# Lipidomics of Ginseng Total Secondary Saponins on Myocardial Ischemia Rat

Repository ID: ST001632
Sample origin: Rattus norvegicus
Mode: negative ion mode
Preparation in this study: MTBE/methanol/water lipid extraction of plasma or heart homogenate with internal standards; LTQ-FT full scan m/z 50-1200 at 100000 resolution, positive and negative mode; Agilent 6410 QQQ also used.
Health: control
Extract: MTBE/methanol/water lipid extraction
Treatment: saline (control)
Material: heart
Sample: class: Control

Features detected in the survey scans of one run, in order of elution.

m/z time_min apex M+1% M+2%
864.887 11.40 1.9e3 95 -
864.796 11.40 1.8e3 67 -
862.604 11.40 1.8e3 137 -
861.618 11.40 1.1e3 - -
949.521 11.42 8.9e3 49 -
969.428 11.42 5.6e3 - -
863.683 11.42 5.6e3 52 -
461.753 11.42 5.4e3 - -
831.458 11.42 5.1e3 - -
863.709 11.42 5.0e3 59 -
863.701 11.42 4.8e3 54 -
786.509 11.42 4.8e3 - -
863.746 11.42 4.7e3 61 -
863.728 11.42 4.6e3 78 -
863.800 11.42 4.3e3 78 -
863.782 11.42 4.0e3 75 -
863.836 11.42 3.8e3 93 -
863.764 11.42 3.7e3 82 -
863.854 11.42 3.7e3 79 -
864.304 11.42 3.7e3 103 -
863.908 11.42 3.7e3 78 -
889.477 11.42 3.5e3 65 -
863.790 11.42 3.4e3 84 -
863.890 11.42 3.3e3 108 -
863.818 11.42 3.1e3 106 -
863.881 11.42 3.0e3 118 -
864.070 11.42 2.8e3 197 -
864.052 11.42 2.7e3 181 -
864.169 11.42 2.6e3 131 -
864.043 11.42 2.6e3 189 -
864.088 11.42 2.6e3 218 -
863.872 11.42 2.5e3 117 -
862.751 11.42 2.5e3 118 -
864.025 11.42 2.3e3 215 -
864.080 11.42 2.3e3 246 -
864.187 11.42 2.2e3 139 -
864.877 11.42 2.1e3 71 -
864.841 11.42 2.0e3 83 -
864.832 11.42 1.9e3 87 -
862.858 11.42 1.9e3 170 -
862.960 11.42 1.7e3 - -
862.587 11.42 1.7e3 109 -
864.950 11.42 1.4e3 - -
862.292 11.42 8.2e2 - -
864.454 11.44 8.8e3 - -
863.129 11.44 3.3e3 68 34
864.761 11.44 2.4e3 74 -
864.233 11.44 2.1e3 129 -
864.778 11.44 2.1e3 80 -
864.823 11.44 2.0e3 - -
862.664 11.44 1.8e3 106 -
862.876 11.44 1.7e3 - -
865.006 11.44 1.7e3 - -
862.829 11.44 1.6e3 169 -
862.190 11.44 1.5e3 - -
865.842 11.44 1.5e3 - -
868.500 11.44 1.4e3 - -
865.627 11.44 1.3e3 - -
862.504 11.44 1.3e3 152 -
865.140 11.44 1.1e3 - -
865.676 11.44 9.7e2 - -
948.462 11.45 5.0e3 - -
862.446 11.45 1.3e3 - -
864.869 11.47 2.3e3 79 -
970.449 11.47 2.2e3 - -
865.281 11.47 1.6e3 - -
937.521 11.49 4.2e3 50 -
918.493 11.49 4.0e3 - -
859.242 11.49 6.9e2 - -
841.502 11.51 2.9e3 - -
746.462 11.51 2.5e3 - -
826.535 11.51 2.3e3 - -
442.733 11.53 4.8e3 - -
863.136 11.53 1.9e3 - -
862.136 11.53 1.1e3 - -
927.538 11.54 4.2e3 55 -
1089.431 11.54 3.8e3 - -
943.425 11.54 2.5e3 - -
885.493 11.54 2.2e3 - -
953.555 11.54 1.7e3 - -
849.518 11.54 1.0e3 - -
899.505 11.56 3.5e3 - -
875.463 11.56 1.6e3 - -
886.437 11.56 1.4e3 - -
949.498 11.56 9.9e2 - -
762.508 11.58 1.0e4 59 -
845.506 11.58 3.8e3 - -
444.749 11.58 2.3e3 - -
593.406 11.60 7.6e3 - -
828.516 11.60 5.3e3 55 -
899.529 11.60 2.9e3 - -
939.438 11.60 2.9e3 - -
866.556 11.60 2.7e3 51 -
424.734 11.60 2.6e3 - -
859.449 11.60 1.7e3 - -
971.448 11.60 1.6e3 - -
871.451 11.62 9.5e3 45 -
814.502 11.62 7.9e3 57 -
947.504 11.62 5.1e3 57 -
767.487 11.62 4.6e3 - -
863.342 11.62 3.5e3 - -
875.484 11.62 2.3e3 - -
865.694 11.62 8.6e2 - -
913.501 11.63 5.9e3 - -
442.733 11.63 3.9e3 - -
713.529 11.63 1.2e3 - -
872.545 11.65 6.6e3 51 -
905.519 11.65 2.7e3 - -
862.955 11.65 9.4e2 - -
904.574 11.67 3.4e3 - -
951.537 11.67 3.0e3 - -
849.566 11.67 1.5e3 - -
863.161 11.67 1.4e3 - -
805.410 11.69 5.2e3 - -
791.491 11.69 4.3e3 - -
875.598 11.69 3.9e3 - -
719.443 11.69 2.1e3 - -
574.451 11.71 9.5e3 - -
600.390 11.71 8.6e3 - -
627.409 11.71 8.2e3 - -
413.279 11.71 5.8e3 - -
426.788 11.71 5.2e3 - -
1003.690 11.71 4.4e3 63 -
868.523 11.71 3.6e3 - -
505.357 11.71 3.0e3 - -
729.469 11.71 2.6e3 - -
597.437 11.73 6.6e3 - -
796.513 11.73 4.6e3 - -
719.534 11.73 3.4e3 - -
602.387 11.73 2.7e3 - -
855.500 11.73 1.7e3 - -
830.498 11.74 1.1e4 79 -
778.503 11.74 6.3e3 - -
479.356 11.74 6.1e3 - -
989.673 11.74 4.6e3 - -
573.395 11.74 4.6e3 - -
617.463 11.74 3.6e3 - -
574.397 11.74 3.5e3 - -
949.505 11.74 2.1e3 - -
862.472 11.74 1.7e3 - -
865.294 11.74 1.2e3 - -
1021.442 11.76 9.6e3 53 -
911.483 11.76 9.3e3 - -
843.516 11.76 7.5e3 - -
915.516 11.76 6.8e3 - -
705.471 11.76 6.4e3 - -
575.393 11.76 5.6e3 36 -
806.497 11.76 5.5e3 - -
903.458 11.76 5.3e3 - -
529.388 11.76 4.6e3 - -
717.470 11.76 4.5e3 - -
501.357 11.76 3.2e3 - -
996.473 11.76 3.2e3 - -
852.477 11.76 2.9e3 - -
941.739 11.76 2.5e3 - -
860.501 11.76 2.3e3 - -
548.361 11.76 2.2e3 - -
864.543 11.76 2.0e3 - -
901.440 11.78 1.1e4 45 -
1062.459 11.78 9.7e3 - -
431.747 11.78 9.1e3 24 -
790.539 11.78 7.1e3 33 -
1060.463 11.78 7.0e3 - -
869.719 11.78 6.4e3 - -
913.500 11.78 5.8e3 53 -
863.521 11.78 5.6e3 - -
970.431 11.78 4.2e3 - -
1064.458 11.78 4.2e3 - -
553.337 11.78 3.7e3 - -
834.015 11.78 3.5e3 - -
1043.735 11.78 3.5e3 - -
524.278 11.78 3.2e3 - -
842.554 11.78 3.0e3 - -
661.275 11.78 3.0e3 - -
500.278 11.78 3.0e3 - -
424.272 11.78 2.4e3 - -
922.453 11.78 2.4e3 - -
863.685 11.78 1.8e3 - -
864.668 11.78 1.6e3 - -
715.448 11.78 1.2e3 - -
864.644 11.78 1.1e3 - -
530.354 11.80 9.0e3 - -
913.726 11.80 8.0e3 76 -
557.382 11.80 7.6e3 - -
813.537 11.80 6.8e3 - -
549.358 11.80 5.1e3 - -
912.730 11.80 4.7e3 - -
529.351 11.80 3.7e3 - -
804.518 11.80 3.6e3 - -
838.471 11.80 3.0e3 - -
528.391 11.80 3.0e3 - -
731.486 11.81 1.1e4 - -
949.670 11.81 1.1e4 65 -
545.346 11.81 5.6e3 - -
851.485 11.81 4.5e3 - -
932.481 11.81 3.8e3 70 -
930.484 11.81 3.1e3 - -
881.485 11.81 1.8e3 - -
746.479 11.83 1.0e4 - -
949.472 11.83 7.2e3 37 38
